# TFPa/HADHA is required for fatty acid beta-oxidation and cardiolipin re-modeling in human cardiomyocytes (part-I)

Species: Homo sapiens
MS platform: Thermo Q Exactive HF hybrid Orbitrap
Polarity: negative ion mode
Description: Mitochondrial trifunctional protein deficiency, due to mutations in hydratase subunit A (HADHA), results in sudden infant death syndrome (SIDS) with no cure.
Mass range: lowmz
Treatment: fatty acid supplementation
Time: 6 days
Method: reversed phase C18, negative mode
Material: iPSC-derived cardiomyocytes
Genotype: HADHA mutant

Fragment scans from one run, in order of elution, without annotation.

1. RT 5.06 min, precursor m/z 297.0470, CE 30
high: 297.047
mid: 281.016 264.985 149.009

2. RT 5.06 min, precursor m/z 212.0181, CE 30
high: 148.112 146.097 141.001 92.049
mid: 156.012 136.043

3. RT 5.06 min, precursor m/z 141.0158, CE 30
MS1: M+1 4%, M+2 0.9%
high: 141.019 135.561 114.008 100.209 96.674 95.601 84.784

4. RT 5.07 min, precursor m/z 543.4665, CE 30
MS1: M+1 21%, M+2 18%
high: 488.439 423.509 401.424 264.475 220.644 116.515 73.265

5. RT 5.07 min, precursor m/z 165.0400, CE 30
high: 165.040 149.009
low: 121.029 93.000 91.021 74.990

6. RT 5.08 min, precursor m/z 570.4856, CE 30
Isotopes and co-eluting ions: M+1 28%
high: 480.298
mid: 510.497 452.785 239.776 158.922

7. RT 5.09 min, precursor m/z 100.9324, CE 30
high: 100.932 99.925

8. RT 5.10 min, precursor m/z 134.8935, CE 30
high: 134.894
low: 99.925

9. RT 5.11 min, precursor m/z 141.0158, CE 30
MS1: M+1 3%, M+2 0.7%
high: 141.019 91.421 79.084 74.263

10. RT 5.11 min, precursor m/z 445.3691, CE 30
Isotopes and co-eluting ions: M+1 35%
high: 177.091 162.068
mid: 331.268 313.257
low: 191.055 176.083

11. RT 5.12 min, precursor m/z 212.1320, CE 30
high: 148.112 146.097 141.001 92.049
mid: 156.011 136.043 134.027

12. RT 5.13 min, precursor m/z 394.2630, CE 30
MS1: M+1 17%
high: 304.241 248.044 220.639 133.371 122.543 122.324 82.741 74.163

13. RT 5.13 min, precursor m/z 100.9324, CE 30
high: 100.932
low: 81.547 76.502 76.382

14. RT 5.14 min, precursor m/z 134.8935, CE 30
high: 134.894
low: 99.925

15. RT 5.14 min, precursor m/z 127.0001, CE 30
high: 114.060

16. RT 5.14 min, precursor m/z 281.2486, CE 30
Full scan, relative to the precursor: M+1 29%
high: 281.249
low: 149.009

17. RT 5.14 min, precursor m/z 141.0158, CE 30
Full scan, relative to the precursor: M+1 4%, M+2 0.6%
high: 141.019 137.819 137.144 124.094 121.959 110.920 100.044 84.084 82.998 73.007

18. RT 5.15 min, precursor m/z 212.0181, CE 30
high: 148.112 146.097 141.000 92.049
mid: 156.011 136.043

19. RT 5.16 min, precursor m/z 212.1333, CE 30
high: 148.112 146.096 141.001 92.049
mid: 156.012 136.043 134.027

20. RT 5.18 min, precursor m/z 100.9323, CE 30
high: 100.932 99.925

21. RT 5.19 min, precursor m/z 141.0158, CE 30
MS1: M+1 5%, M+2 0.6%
high: 141.019
mid: 104.521 92.290 70.778

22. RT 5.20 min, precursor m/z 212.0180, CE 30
high: 148.112 146.096 141.000 92.049
mid: 156.011 136.043 134.027

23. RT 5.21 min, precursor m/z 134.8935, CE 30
high: 134.894
low: 82.150

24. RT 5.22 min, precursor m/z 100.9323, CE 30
high: 100.932 99.925

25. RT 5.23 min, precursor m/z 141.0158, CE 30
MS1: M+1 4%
high: 88.684

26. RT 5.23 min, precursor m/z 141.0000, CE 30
high: 98.955 78.599

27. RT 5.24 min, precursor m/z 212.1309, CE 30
high: 148.112 146.096 141.001 92.049
mid: 156.011 136.043 134.027

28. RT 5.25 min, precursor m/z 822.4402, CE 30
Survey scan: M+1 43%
high: 822.437 762.396 502.204 375.231 239.237 196.894 179.891 78.958
mid: 804.426 303.232

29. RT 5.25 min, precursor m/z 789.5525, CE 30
high: 715.577 168.042 78.958
mid: 283.264
low: 789.550 702.518 419.257 284.268 281.249 152.995

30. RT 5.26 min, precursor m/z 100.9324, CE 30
high: 100.932
low: 88.816 84.844
